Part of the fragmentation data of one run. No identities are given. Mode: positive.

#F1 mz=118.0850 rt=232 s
- Very strong, over 60%: 118.0862
- Medium, 5 to 25%: 116.0085	91.0551
- Weak, up to 5%: 104.9388

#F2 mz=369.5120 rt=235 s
- Very strong, over 60%: 263.9921	83.0496	137.0953	320.7351	250.9413	328.9979	223.0155	359.2387	339.0043	111.1203	279.0263	329.1507	145.0992	261.0486
- Strong, 25 to 60%: 297.9951	331.1955	134.1041	229.9157	233.1229	269.9398	285.9550	175.0272

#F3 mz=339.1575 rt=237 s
- Very strong, over 60%: 339.1554
- Medium, 5 to 25%: 160.0860	129.0804	133.0878	194.9466	132.0058	167.0268	277.0216	277.0863	131.8447	298.8316	336.9879	84.9608	171.1418	294.1289	337.0616	337.1608	163.0750	279.0267	317.0656	279.1370	151.0393

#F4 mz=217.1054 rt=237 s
- Very strong, over 60%: 217.1047
- Medium, 5 to 25%: 185.0307	77.0040	175.1156	125.9867	215.1312	203.0378	174.1794	117.0632	176.9934

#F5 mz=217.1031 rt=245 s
- Very strong, over 60%: 217.1061
- Medium, 5 to 25%: 187.0979	126.0874	170.0108	136.9327	153.0123	134.0119	194.9539	176.9431	192.9949	195.9628
- Weak, up to 5%: 115.0219	177.0018	188.1207	151.9320

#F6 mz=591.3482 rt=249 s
- Very strong, over 60%: 278.1881
- Medium, 5 to 25%: 279.1951	233.1316	250.8233	117.0711	191.0858	234.1363	233.0055
- Weak, up to 5%: 278.1440	178.0762	591.3405	179.0858	216.0968	429.0268	257.0054	519.9688	91.0535	170.0289	528.9022	533.2150	178.9142	374.8374

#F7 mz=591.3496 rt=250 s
- Very strong, over 60%: 278.1898
- Medium, 5 to 25%: 233.1299	279.1927	280.1987
- Weak, up to 5%: 191.0847	155.0839	234.1353	179.0826	117.0656	165.9942	218.1092	127.0552	178.0871	205.0975	540.7952	277.2401

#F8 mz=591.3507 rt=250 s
- Very strong, over 60%: 278.1896
- Medium, 5 to 25%: 279.1940	233.1324
- Weak, up to 5%: 234.1336	278.1526	155.0836	191.0834	113.8819

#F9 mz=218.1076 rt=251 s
- Very strong, over 60%: 218.1060
- Strong, 25 to 60%: 203.0831	202.0738
- Medium, 5 to 25%: 176.0196	178.0558	141.0579	216.0843	200.0600	194.0120

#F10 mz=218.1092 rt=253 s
- Very strong, over 60%: 218.1081
- Strong, 25 to 60%: 203.0841
- Medium, 5 to 25%: 145.1032	117.0664	202.0715	207.1037	143.9921	215.0827	193.9479	159.0847
- Weak, up to 5%: 118.9201	204.0911	78.0132	192.0910	200.0607	187.0669

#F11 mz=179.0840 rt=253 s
- Very strong, over 60%: 179.0840
- Strong, 25 to 60%: 119.0478
- Medium, 5 to 25%: 176.0636	156.9768	174.9863	121.0661	177.0732	105.0338	157.0170	136.9936	163.1068	136.9331	94.9408

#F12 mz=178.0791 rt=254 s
- Very strong, over 60%: 178.0777
- Medium, 5 to 25%: 154.0703	137.1053	91.0551	129.9174	161.9842	98.9923	136.9247	161.0943	161.0523	167.0174	176.0551

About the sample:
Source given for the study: Homo sapiens
Instrument: maXis
Study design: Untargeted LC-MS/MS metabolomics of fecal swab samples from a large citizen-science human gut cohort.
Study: AmericanGut3K dataset
Repository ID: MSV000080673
